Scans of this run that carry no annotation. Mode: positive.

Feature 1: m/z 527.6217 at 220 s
Product m/z | I
:--- | :---
70.067 | 14
110.073 | 33
115.088 | 13
120.082 | 18
127.088 | 17
147.115 | 8
155.087 | 33
199.111 | 27
204.138 | 20
217.137 | 27
226.122 | 13
227.107 | 67
228.109 | 9
229.159 | 70
245.132 | 13
249.101 | 11
266.129 | 44
267.149 | 10
299.178 | 8
305.139 | 15
323.152 | 43
326.177 | 29
327.179 | 8
351.210 | 28
408.242 | 34
436.238 | 100
437.240 | 25
450.279 | 10

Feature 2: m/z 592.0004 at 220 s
Product m/z | I
:--- | :---
86.098 | 11
102.057 | 9
110.073 | 20
115.088 | 8
155.095 | 13
172.110 | 7
189.138 | 7
226.122 | 17
228.138 | 9
244.096 | 18
249.102 | 8
266.129 | 33
285.197 | 8
302.223 | 9
305.140 | 9
323.151 | 30
338.140 | 7
355.167 | 16
357.182 | 8
358.141 | 10
395.703 | 9
408.241 | 30
409.244 | 7
436.237 | 100
437.240 | 25
529.354 | 15
533.291 | 7
550.317 | 8

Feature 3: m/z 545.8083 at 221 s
Product m/z | I
:--- | :---
70.067 | 15
72.083 | 8
120.083 | 28
129.104 | 11
141.104 | 8
143.120 | 29
147.115 | 12
169.100 | 9
171.115 | 14
199.111 | 29
204.137 | 35
217.137 | 100
218.140 | 16
227.106 | 89
228.109 | 12
245.132 | 37
326.176 | 55
327.179 | 10
338.692 | 17
339.194 | 7
351.208 | 49
352.212 | 11
374.177 | 15
445.251 | 13
450.278 | 21
460.754 | 21
461.256 | 13
473.247 | 15

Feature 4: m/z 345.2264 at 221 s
Product m/z | I
:--- | :---
70.067 | 14
86.099 | 4
95.063 | 3
110.073 | 100
111.075 | 5
138.068 | 8
166.064 | 2
178.136 | 44
179.140 | 5
183.151 | 7
206.131 | 7
211.148 | 3
223.158 | 81
224.161 | 9
229.158 | 16
234.128 | 2
251.154 | 46
252.157 | 6
330.197 | 6

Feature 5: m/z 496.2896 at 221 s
Product m/z | I
:--- | :---
86.098 | 16
101.072 | 5
102.057 | 4
119.051 | 3
129.067 | 6
136.077 | 100
137.081 | 10
147.078 | 4
158.094 | 6
175.121 | 25
193.100 | 70
194.103 | 9
197.131 | 6
199.183 | 4
214.158 | 8
215.142 | 8
221.095 | 12
240.102 | 9
242.154 | 4
243.138 | 7
249.164 | 4
258.112 | 16
271.180 | 11
288.207 | 9
353.187 | 4
371.198 | 13
384.266 | 4
401.293 | 10

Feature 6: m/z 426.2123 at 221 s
Product m/z | I
:--- | :---
70.067 | 3
110.072 | 4
120.083 | 6
126.094 | 4
180.105 | 100
181.108 | 14
218.096 | 5
229.158 | 11
236.107 | 13
254.117 | 10
255.118 | 2
264.103 | 5
272.130 | 3
299.126 | 4
329.166 | 2
331.180 | 3
349.192 | 6
359.176 | 3
377.189 | 8
378.190 | 2

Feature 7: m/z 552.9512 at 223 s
Product m/z | I
:--- | :---
70.066 | 13
120.080 | 100
121.083 | 10
129.101 | 28
141.101 | 15
169.096 | 19
186.122 | 16
199.106 | 21
217.132 | 31
219.148 | 51
220.150 | 8
227.101 | 42
228.101 | 12
245.126 | 14
247.142 | 22
258.143 | 9
264.121 | 26
297.157 | 13
311.173 | 15
326.168 | 14
327.168 | 17
345.178 | 20
396.189 | 9
426.199 | 9
444.210 | 16
461.269 | 11
462.225 | 11
521.262 | 10

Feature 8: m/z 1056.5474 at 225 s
Product m/z | I
:--- | :---
186.122 | 4
214.117 | 5
284.122 | 33
285.124 | 4
369.210 | 13
397.205 | 43
398.208 | 9
468.277 | 5
496.272 | 29
497.234 | 8
497.272 | 8
560.325 | 3
582.317 | 3
610.314 | 22
611.317 | 6
625.314 | 23
626.316 | 7
709.381 | 21
710.386 | 7
712.344 | 7
825.428 | 4
838.424 | 14
839.425 | 6
843.438 | 100
844.441 | 43
845.443 | 12
925.451 | 8
1056.547 | 86

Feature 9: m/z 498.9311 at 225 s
Product m/z | I
:--- | :---
70.065 | 8
84.080 | 4
120.079 | 100
121.082 | 9
129.100 | 28
141.100 | 13
147.111 | 4
169.095 | 15
186.121 | 16
199.105 | 15
217.130 | 27
218.133 | 4
219.146 | 41
220.149 | 6
227.099 | 28
245.125 | 12
247.140 | 16
258.141 | 8
276.152 | 6
316.162 | 4
318.177 | 4
326.166 | 11
333.187 | 5
404.244 | 4
461.265 | 10
462.229 | 5
467.249 | 7
467.750 | 4

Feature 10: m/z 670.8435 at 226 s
Product m/z | I
:--- | :---
110.070 | 9
120.079 | 7
136.074 | 22
155.079 | 7
173.126 | 65
174.129 | 7
201.120 | 100
202.123 | 12
217.130 | 23
235.141 | 9
245.125 | 12
252.130 | 6
261.120 | 6
270.116 | 37
300.187 | 48
301.190 | 10
317.665 | 7
337.219 | 16
365.214 | 10
439.723 | 9
474.275 | 7
480.249 | 9
502.269 | 16
521.255 | 11
521.756 | 7
537.268 | 12
634.321 | 68
635.323 | 27

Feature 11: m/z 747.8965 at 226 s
Product m/z | I
:--- | :---
120.079 | 33
169.094 | 12
185.089 | 11
196.058 | 28
217.130 | 42
219.146 | 54
226.115 | 20
226.152 | 21
227.100 | 13
245.124 | 21
247.140 | 44
259.071 | 14
263.135 | 100
264.138 | 16
277.081 | 24
318.177 | 13
326.167 | 19
341.177 | 12
355.156 | 15
467.248 | 18
589.308 | 22
589.809 | 12
624.826 | 17
625.327 | 16
662.855 | 31
663.356 | 27
714.371 | 13
747.891 | 20

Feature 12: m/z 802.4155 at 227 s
Product m/z | I
:--- | :---
86.096 | 17
200.137 | 20
228.131 | 25
244.090 | 35
245.183 | 19
266.122 | 29
323.142 | 18
355.157 | 21
357.172 | 16
358.132 | 22
395.692 | 34
396.193 | 15
408.231 | 27
436.225 | 100
437.228 | 24
445.225 | 28
471.215 | 21
623.308 | 34
623.809 | 24
661.333 | 19
680.328 | 18
680.829 | 15
736.869 | 43
737.370 | 39
737.871 | 19
746.331 | 18
790.375 | 42
791.378 | 18

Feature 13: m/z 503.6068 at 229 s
Product m/z | I
:--- | :---
70.066 | 9
103.053 | 4
120.080 | 100
121.083 | 10
129.101 | 26
141.101 | 15
144.100 | 6
161.128 | 5
169.096 | 13
186.123 | 15
199.106 | 14
201.122 | 4
217.132 | 28
218.135 | 4
219.147 | 38
220.150 | 6
227.101 | 26
245.127 | 10
247.142 | 17
272.158 | 11
290.169 | 5
315.164 | 4
316.165 | 4
326.169 | 10
462.232 | 4
474.260 | 7
474.763 | 4
475.283 | 10

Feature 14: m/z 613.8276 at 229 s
Product m/z | I
:--- | :---
86.096 | 5
110.071 | 7
120.080 | 6
136.075 | 27
155.080 | 17
156.076 | 41
173.128 | 87
174.131 | 9
183.149 | 12
201.122 | 100
202.125 | 11
217.132 | 22
233.127 | 6
235.143 | 10
245.127 | 14
252.133 | 11
261.123 | 5
300.189 | 40
301.193 | 7
337.221 | 33
338.225 | 8
365.216 | 24
366.214 | 23
382.705 | 8
423.233 | 19
464.238 | 8
520.284 | 89
521.287 | 28

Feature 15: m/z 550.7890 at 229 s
Product m/z | I
:--- | :---
70.066 | 12
120.080 | 5
127.085 | 3
133.059 | 8
136.074 | 37
137.078 | 4
155.080 | 30
183.148 | 26
184.151 | 4
213.085 | 18
217.132 | 25
218.135 | 4
230.112 | 100
231.115 | 12
235.142 | 22
236.146 | 3
240.169 | 10
245.126 | 20
252.132 | 18
263.138 | 11
337.222 | 46
338.224 | 10
360.188 | 4
365.216 | 27
366.219 | 5
399.200 | 14
400.202 | 4
484.288 | 4

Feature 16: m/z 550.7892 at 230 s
Product m/z | I
:--- | :---
70.065 | 13
120.080 | 5
127.085 | 4
133.060 | 9
136.075 | 40
137.078 | 4
155.080 | 34
183.148 | 32
184.151 | 5
211.142 | 5
213.086 | 18
217.132 | 23
218.135 | 4
230.112 | 100
231.115 | 13
235.142 | 20
236.145 | 4
240.168 | 11
245.127 | 18
252.132 | 20
263.137 | 12
337.221 | 43
338.224 | 10
360.189 | 4
365.216 | 24
366.218 | 6
399.202 | 12
484.289 | 5

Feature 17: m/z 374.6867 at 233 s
Product m/z | I
:--- | :---
70.066 | 5
86.096 | 5
104.052 | 18
112.076 | 4
118.065 | 12
130.065 | 18
130.085 | 27
132.080 | 16
141.065 | 8
142.064 | 7
143.071 | 5
144.079 | 19
146.059 | 66
147.063 | 8
157.097 | 11
159.090 | 41
160.094 | 6
170.059 | 10
175.107 | 24
181.096 | 4
183.148 | 10
185.091 | 35
188.070 | 100
189.072 | 13
203.101 | 17
205.097 | 8
246.144 | 5
316.130 | 5

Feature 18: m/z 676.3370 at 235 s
Product m/z | I
:--- | :---
70.066 | 8
104.053 | 8
120.080 | 11
129.101 | 5
166.085 | 10
169.133 | 5
181.096 | 8
197.127 | 4
201.104 | 8
209.091 | 7
217.132 | 14
226.154 | 24
229.099 | 8
245.127 | 9
263.138 | 100
264.141 | 18
326.169 | 9
371.207 | 4
373.220 | 4
376.167 | 17
377.169 | 4
389.216 | 10
417.216 | 3
489.233 | 4
536.284 | 4
588.298 | 4
633.335 | 6
676.339 | 6

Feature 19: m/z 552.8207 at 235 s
Product m/z | I
:--- | :---
86.096 | 19
120.080 | 5
136.075 | 100
137.078 | 10
143.117 | 4
147.075 | 3
158.092 | 4
171.112 | 9
175.118 | 19
193.096 | 9
214.155 | 4
215.139 | 3
221.091 | 6
240.096 | 4
242.151 | 4
243.132 | 6
249.158 | 10
258.105 | 8
271.174 | 7
277.153 | 5
288.201 | 6
334.173 | 11
335.177 | 3
371.190 | 13
401.285 | 6
512.314 | 3
529.341 | 14
530.344 | 5

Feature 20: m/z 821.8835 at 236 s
Product m/z | I
:--- | :---
166.085 | 9
185.091 | 5
209.090 | 6
217.132 | 10
226.154 | 11
233.094 | 9
245.127 | 7
246.096 | 7
261.089 | 5
263.138 | 100
264.141 | 17
311.105 | 10
326.169 | 6
339.099 | 8
341.114 | 8
359.125 | 11
369.110 | 9
374.169 | 5
377.136 | 6
387.120 | 6
392.179 | 6
588.300 | 6
633.336 | 7
714.378 | 9
779.863 | 6
780.364 | 7
794.868 | 6
795.370 | 7

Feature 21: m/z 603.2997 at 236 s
Product m/z | I
:--- | :---
70.066 | 6
86.097 | 5
119.049 | 5
120.080 | 55
121.083 | 5
136.075 | 100
137.077 | 10
158.093 | 4
175.118 | 14
199.105 | 13
207.111 | 66
208.114 | 6
217.131 | 5
227.101 | 27
235.107 | 37
236.110 | 6
283.142 | 18
305.156 | 9
311.138 | 7
322.186 | 5
331.185 | 10
331.685 | 6
340.184 | 12
341.187 | 5
382.176 | 9
390.163 | 5
435.267 | 10
564.311 | 7

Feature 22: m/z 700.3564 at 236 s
Product m/z | I
:--- | :---
120.080 | 77
169.096 | 29
204.133 | 56
217.132 | 62
219.148 | 81
227.101 | 75
245.127 | 49
247.142 | 66
264.121 | 71
297.158 | 86
325.153 | 31
326.169 | 73
327.169 | 88
345.179 | 100
351.201 | 63
355.163 | 33
363.189 | 27
373.174 | 30
396.190 | 36
426.200 | 34
471.221 | 33
658.336 | 62
658.837 | 58
673.340 | 72
673.842 | 67
674.343 | 30
676.362 | 79
677.365 | 30

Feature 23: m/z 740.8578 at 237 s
Product m/z | I
:--- | :---
70.066 | 6
166.085 | 9
167.081 | 7
181.096 | 4
185.091 | 14
209.091 | 6
217.132 | 24
226.154 | 24
233.094 | 23
245.127 | 13
261.089 | 11
263.137 | 100
264.141 | 18
326.170 | 8
358.142 | 4
374.169 | 4
389.217 | 9
392.179 | 4
470.274 | 4
489.233 | 4
585.336 | 4
588.299 | 6
610.817 | 11
611.318 | 9
633.336 | 9
634.339 | 4
714.377 | 16
715.381 | 7

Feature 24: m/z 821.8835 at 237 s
Product m/z | I
:--- | :---
120.080 | 5
166.085 | 9
209.091 | 5
217.132 | 12
226.153 | 14
233.094 | 6
245.127 | 9
246.095 | 8
259.127 | 14
263.137 | 100
264.141 | 16
311.105 | 14
326.169 | 7
339.099 | 11
341.115 | 11
359.125 | 13
369.108 | 11
374.169 | 5
377.135 | 7
387.120 | 7
392.180 | 7
588.299 | 6
633.335 | 7
714.376 | 9
779.862 | 6
780.365 | 6
794.865 | 6
795.368 | 7

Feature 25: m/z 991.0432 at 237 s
Product m/z | I
:--- | :---
185.091 | 13
217.132 | 8
226.153 | 10
233.094 | 7
245.127 | 7
256.127 | 12
263.137 | 47
264.141 | 9
273.154 | 11
297.154 | 15
315.201 | 100
316.204 | 16
384.185 | 55
385.188 | 10
414.268 | 8
469.274 | 11
497.269 | 47
498.271 | 12
610.352 | 20
610.816 | 11
611.320 | 11
716.390 | 13
738.408 | 15
740.859 | 8
741.358 | 7
829.468 | 9
928.539 | 8
991.042 | 88

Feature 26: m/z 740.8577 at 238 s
Product m/z | I
:--- | :---
70.066 | 7
129.101 | 4
166.085 | 9
167.081 | 7
181.096 | 4
185.091 | 15
209.091 | 6
217.132 | 25
218.135 | 4
226.154 | 26
233.094 | 24
245.127 | 13
261.089 | 11
263.137 | 100
264.141 | 18
326.169 | 8
358.141 | 4
374.169 | 4
389.217 | 10
470.274 | 4
489.232 | 4
585.336 | 4
588.299 | 6
610.818 | 10
611.319 | 9
633.335 | 9
714.377 | 16
715.380 | 7

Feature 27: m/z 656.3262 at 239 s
Product m/z | I
:--- | :---
70.066 | 9
120.080 | 100
121.083 | 7
141.101 | 8
169.096 | 12
199.106 | 16
217.132 | 39
219.147 | 10
227.101 | 37
228.105 | 8
245.126 | 15
247.142 | 8
264.123 | 8
267.148 | 64
268.151 | 13
295.142 | 54
296.146 | 14
326.170 | 15
345.157 | 8
375.168 | 8
394.209 | 17
472.219 | 8
506.257 | 13
521.264 | 13
521.764 | 9
543.256 | 12
573.266 | 8
643.323 | 8

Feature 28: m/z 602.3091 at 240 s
Product m/z | I
:--- | :---
70.066 | 14
120.080 | 100
129.101 | 35
169.096 | 13
186.123 | 23
199.106 | 26
217.132 | 35
227.101 | 55
245.127 | 17
264.122 | 22
267.147 | 48
295.142 | 32
326.169 | 23
345.158 | 22
373.152 | 22
375.168 | 23
393.179 | 25
403.163 | 17
411.189 | 13
421.173 | 17
461.269 | 19
467.253 | 24
467.753 | 14
472.220 | 22
502.229 | 14
521.260 | 13
543.257 | 31
573.267 | 22

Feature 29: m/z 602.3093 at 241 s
Product m/z | I
:--- | :---
70.066 | 8
120.080 | 100
121.083 | 9
129.101 | 9
141.101 | 7
169.096 | 11
186.123 | 6
199.107 | 14
217.132 | 29
218.135 | 5
219.148 | 8
227.101 | 29
228.104 | 5
245.127 | 13
247.142 | 6
267.148 | 48
268.152 | 11
295.143 | 32
296.146 | 8
326.169 | 12
375.168 | 5
393.179 | 5
394.209 | 7
506.259 | 8
506.760 | 5
521.263 | 11
521.765 | 6
543.257 | 6

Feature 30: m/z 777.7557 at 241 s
Product m/z | I
:--- | :---
86.097 | 20
131.117 | 30
136.075 | 34
155.080 | 12
175.118 | 11
181.096 | 8
183.148 | 13
208.096 | 7
211.143 | 8
214.155 | 10
225.122 | 15
240.169 | 8
242.149 | 100
243.152 | 14
249.158 | 23
268.164 | 11
277.153 | 21
292.127 | 17
351.203 | 11
405.211 | 56
406.215 | 14
464.750 | 16
465.253 | 10
518.295 | 10
530.336 | 19
645.363 | 9
761.425 | 11
761.927 | 11

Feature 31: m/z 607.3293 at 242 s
Product m/z | I
:--- | :---
70.066 | 18
120.080 | 100
129.101 | 43
136.074 | 19
186.122 | 29
199.106 | 34
217.132 | 44
227.101 | 61
230.112 | 94
245.126 | 30
264.121 | 29
267.148 | 32
295.141 | 22
326.168 | 23
337.221 | 27
345.158 | 24
373.153 | 23
375.167 | 29
393.179 | 29
403.161 | 20
421.173 | 22
472.222 | 27
474.259 | 36
474.762 | 20
475.281 | 25
502.233 | 19
543.258 | 32
573.265 | 26

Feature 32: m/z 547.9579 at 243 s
Product m/z | I
:--- | :---
70.066 | 7
120.080 | 100
121.083 | 10
129.101 | 20
141.101 | 7
169.096 | 9
186.123 | 12
199.107 | 12
217.132 | 26
218.136 | 4
219.148 | 10
227.101 | 24
245.127 | 12
247.143 | 6
258.143 | 6
267.148 | 38
268.152 | 8
276.154 | 5
295.143 | 26
296.146 | 5
326.169 | 11
333.190 | 5
394.211 | 9
404.248 | 4
461.270 | 10
462.233 | 5
467.254 | 10
467.755 | 5

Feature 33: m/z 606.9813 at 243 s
Product m/z | I
:--- | :---
70.066 | 10
120.080 | 100
121.082 | 11
129.101 | 22
169.097 | 12
186.123 | 12
199.106 | 18
217.133 | 28
219.147 | 10
227.101 | 40
245.128 | 15
264.121 | 10
267.148 | 54
268.152 | 12
284.121 | 10
295.143 | 36
326.170 | 17
345.160 | 10
373.153 | 11
375.170 | 10
393.181 | 10
394.211 | 11
403.163 | 11
472.220 | 13
474.259 | 16
528.271 | 11
543.258 | 14
573.267 | 12

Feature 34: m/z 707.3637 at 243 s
Product m/z | I
:--- | :---
120.080 | 57
217.132 | 61
218.148 | 67
219.148 | 60
227.102 | 59
228.103 | 27
245.127 | 42
247.143 | 45
264.122 | 66
297.158 | 100
325.155 | 39
326.168 | 71
327.169 | 91
345.179 | 100
355.164 | 35
365.216 | 58
373.174 | 26
396.190 | 40
426.201 | 32
471.221 | 31
665.345 | 51
665.846 | 48
666.345 | 26
680.348 | 58
680.850 | 58
681.353 | 32
690.378 | 75
691.381 | 33

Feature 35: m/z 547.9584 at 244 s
Product m/z | I
:--- | :---
70.066 | 6
120.080 | 100
121.083 | 9
129.102 | 19
141.101 | 7
169.096 | 8
186.123 | 13
199.106 | 12
217.132 | 24
218.136 | 4
219.148 | 10
227.101 | 23
240.133 | 3
245.127 | 11
247.143 | 5
258.144 | 5
267.148 | 36
268.153 | 7
276.154 | 4
295.143 | 23
296.147 | 5
326.169 | 10
333.190 | 5
394.210 | 7
461.270 | 8
462.232 | 4
467.254 | 7
467.755 | 4

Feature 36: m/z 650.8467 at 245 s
Product m/z | I
:--- | :---
70.066 | 7
133.060 | 6
136.074 | 7
155.080 | 13
173.128 | 25
183.148 | 13
201.122 | 40
202.124 | 5
213.086 | 12
217.132 | 9
230.112 | 100
231.115 | 11
240.169 | 4
245.127 | 9
252.132 | 10
261.123 | 4
300.190 | 26
301.192 | 5
337.222 | 32
338.225 | 6
365.217 | 24
366.219 | 5
399.201 | 7
463.253 | 4
581.341 | 4
594.322 | 12
595.323 | 5
609.334 | 9

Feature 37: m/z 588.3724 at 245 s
Product m/z | I
:--- | :---
86.096 | 4
120.080 | 6
136.074 | 2
183.149 | 12
199.180 | 2
211.143 | 12
217.132 | 16
218.136 | 3
227.174 | 2
231.169 | 4
245.127 | 22
246.130 | 4
324.227 | 5
343.163 | 100
344.168 | 20
358.211 | 12
359.213 | 3
441.305 | 5
443.299 | 3
466.231 | 8
467.239 | 7
468.244 | 3
471.294 | 5
588.372 | 8

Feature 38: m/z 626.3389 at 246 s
Product m/z | I
:--- | :---
120.080 | 80
121.083 | 7
141.101 | 9
169.096 | 14
199.106 | 11
217.132 | 35
218.147 | 24
219.148 | 100
220.151 | 18
227.101 | 39
245.127 | 22
247.142 | 56
248.145 | 10
318.179 | 9
326.170 | 33
327.172 | 6
345.693 | 9
365.217 | 29
374.170 | 8
445.242 | 8
464.284 | 11
467.753 | 16
468.254 | 11
471.221 | 7
473.237 | 9
503.271 | 10
503.773 | 7
623.028 | 15

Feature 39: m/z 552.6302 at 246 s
Product m/z | I
:--- | :---
70.066 | 6
120.080 | 100
121.084 | 10
129.101 | 19
141.101 | 7
144.101 | 4
161.128 | 4
169.096 | 9
186.122 | 11
199.106 | 11
217.132 | 25
219.148 | 9
227.101 | 26
228.103 | 4
245.127 | 13
247.143 | 6
267.147 | 37
268.151 | 7
272.159 | 8
290.169 | 5
295.142 | 24
296.146 | 6
326.169 | 9
333.191 | 5
394.210 | 7
474.261 | 10
474.762 | 4
475.284 | 10

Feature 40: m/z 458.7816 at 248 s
Product m/z | I
:--- | :---
70.066 | 16
86.096 | 5
110.071 | 57
138.065 | 5
155.117 | 4
178.132 | 4
183.111 | 4
183.146 | 7
200.138 | 12
223.154 | 23
229.153 | 77
230.157 | 12
233.138 | 17
234.135 | 5
251.149 | 24
261.133 | 9
279.145 | 8
302.159 | 4
321.202 | 5
330.155 | 7
337.197 | 4
347.180 | 35
348.174 | 9
365.191 | 100
366.193 | 21
374.217 | 7
392.227 | 7
450.282 | 6

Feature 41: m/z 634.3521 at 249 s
Product m/z | I
:--- | :---
86.096 | 8
119.048 | 3
136.075 | 100
137.078 | 10
175.118 | 10
193.096 | 6
221.091 | 5
243.133 | 3
249.158 | 47
250.162 | 9
258.107 | 4
271.175 | 3
277.153 | 16
278.156 | 3
288.201 | 4
334.175 | 18
335.177 | 4
371.191 | 6
401.285 | 3
463.216 | 3
469.242 | 3
529.343 | 9
530.344 | 3

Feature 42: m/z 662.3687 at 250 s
Product m/z | I
:--- | :---
70.065 | 5
86.096 | 4
120.080 | 6
148.060 | 5
181.096 | 5
197.127 | 9
199.107 | 9
245.112 | 100
246.115 | 13
296.196 | 8
297.186 | 7
298.175 | 21
342.180 | 15
355.158 | 6
369.248 | 7
397.242 | 27
398.245 | 6
427.269 | 7
455.263 | 16
456.265 | 5
468.314 | 4
472.289 | 6
496.310 | 26
497.313 | 7
555.326 | 4
583.320 | 20
584.323 | 8
593.361 | 7

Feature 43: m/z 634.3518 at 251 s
Product m/z | I
:--- | :---
86.097 | 7
119.049 | 2
136.075 | 100
137.078 | 9
175.118 | 11
193.097 | 5
221.091 | 5
243.134 | 3
249.158 | 42
250.160 | 8
258.108 | 4
271.175 | 3
277.154 | 15
278.155 | 3
288.201 | 4
334.174 | 16
335.177 | 3
371.190 | 6
384.258 | 2
401.285 | 3
463.215 | 3
469.241 | 2
529.343 | 7
530.345 | 2

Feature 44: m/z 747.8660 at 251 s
Product m/z | I
:--- | :---
70.066 | 6
120.080 | 6
129.101 | 4
167.081 | 6
180.101 | 23
181.099 | 5
185.091 | 13
209.091 | 4
217.132 | 22
218.135 | 4
226.154 | 23
227.157 | 4
233.094 | 20
245.127 | 11
261.089 | 11
277.153 | 100
278.155 | 17
326.169 | 6
358.143 | 4
389.216 | 7
406.195 | 4
585.333 | 4
602.316 | 4
617.826 | 6
618.328 | 6
633.335 | 6
714.376 | 15
715.383 | 5

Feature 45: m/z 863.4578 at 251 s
Product m/z | I
:--- | :---
147.075 | 14
173.127 | 3
201.122 | 9
212.102 | 2
227.101 | 4
244.128 | 100
245.130 | 16
281.123 | 3
299.134 | 4
300.190 | 15
301.193 | 2
337.221 | 7
365.217 | 8
366.218 | 3
412.218 | 3
463.252 | 4
560.306 | 2
609.336 | 5
655.337 | 4
663.342 | 2
707.370 | 3
758.416 | 3
776.426 | 5

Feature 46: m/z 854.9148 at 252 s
Product m/z | I
:--- | :---
120.080 | 43
264.121 | 62
267.148 | 47
295.142 | 86
326.170 | 47
345.158 | 84
373.153 | 82
375.168 | 100
385.152 | 50
392.191 | 41
393.180 | 77
394.209 | 57
403.164 | 87
411.191 | 38
421.174 | 58
472.221 | 94
473.228 | 38
502.232 | 65
543.256 | 77
573.268 | 81
784.381 | 39
812.894 | 41
813.395 | 48
818.896 | 42
819.398 | 43
827.901 | 53
828.403 | 58
828.904 | 40

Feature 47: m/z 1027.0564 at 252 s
Product m/z | I
:--- | :---
169.133 | 17
197.127 | 27
230.111 | 24
296.195 | 76
297.198 | 12
367.269 | 12
381.212 | 12
395.263 | 50
396.266 | 12
409.206 | 30
426.233 | 25
507.290 | 23
508.276 | 35
525.300 | 58
526.303 | 18
583.319 | 12
606.357 | 43
607.348 | 22
624.368 | 100
625.370 | 32
714.876 | 49
715.378 | 32
715.880 | 18
846.432 | 14
912.003 | 17
912.506 | 16
1017.552 | 12
1027.057 | 72

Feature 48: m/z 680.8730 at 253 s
Product m/z | I
:--- | :---
70.066 | 5
110.071 | 8
171.075 | 5
183.148 | 6
189.086 | 8
211.142 | 4
217.081 | 18
223.154 | 4
229.153 | 100
230.156 | 13
244.092 | 3
251.148 | 6
316.147 | 6
343.160 | 3
365.192 | 4
445.190 | 4
461.283 | 3
461.732 | 2
466.237 | 2
478.276 | 3
494.233 | 4
559.232 | 5
565.305 | 2
593.299 | 2
607.317 | 4
655.289 | 2
672.317 | 5
673.318 | 2

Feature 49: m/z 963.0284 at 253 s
Product m/z | I
:--- | :---
169.132 | 6
171.112 | 6
197.127 | 11
199.107 | 16
228.133 | 6
234.144 | 6
296.195 | 16
298.174 | 60
299.178 | 8
343.160 | 5
369.247 | 17
379.232 | 5
390.231 | 4
395.264 | 11
397.242 | 100
398.245 | 21
428.285 | 11
468.314 | 17
478.299 | 12
496.310 | 95
497.312 | 26
583.320 | 9
714.876 | 48
715.377 | 30
715.877 | 14
716.376 | 7
846.434 | 8
963.028 | 52

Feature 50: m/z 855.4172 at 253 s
Product m/z | I
:--- | :---
120.080 | 37
217.131 | 18
227.102 | 15
245.127 | 18
264.120 | 15
267.148 | 60
295.142 | 100
296.146 | 23
323.170 | 11
326.169 | 17
345.158 | 25
373.154 | 14
375.167 | 21
392.192 | 17
393.181 | 20
394.210 | 63
395.217 | 21
403.164 | 17
459.222 | 12
465.246 | 21
472.223 | 17
502.229 | 13
543.256 | 15
573.268 | 14
640.361 | 19
754.371 | 14
784.382 | 18
818.894 | 13

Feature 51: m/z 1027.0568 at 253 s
Product m/z | I
:--- | :---
169.133 | 22
197.128 | 35
202.118 | 14
230.113 | 22
296.195 | 82
297.197 | 17
381.213 | 14
395.263 | 48
409.206 | 33
426.233 | 26
507.292 | 19
508.275 | 38
525.300 | 65
526.301 | 17
583.320 | 18
606.355 | 41
607.354 | 22
624.368 | 100
625.369 | 34
714.874 | 47
715.378 | 32
715.882 | 14
731.871 | 14
742.447 | 21
746.877 | 18
846.433 | 16
912.006 | 18
1027.054 | 58

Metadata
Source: Mus musculus
Mass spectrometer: impact
This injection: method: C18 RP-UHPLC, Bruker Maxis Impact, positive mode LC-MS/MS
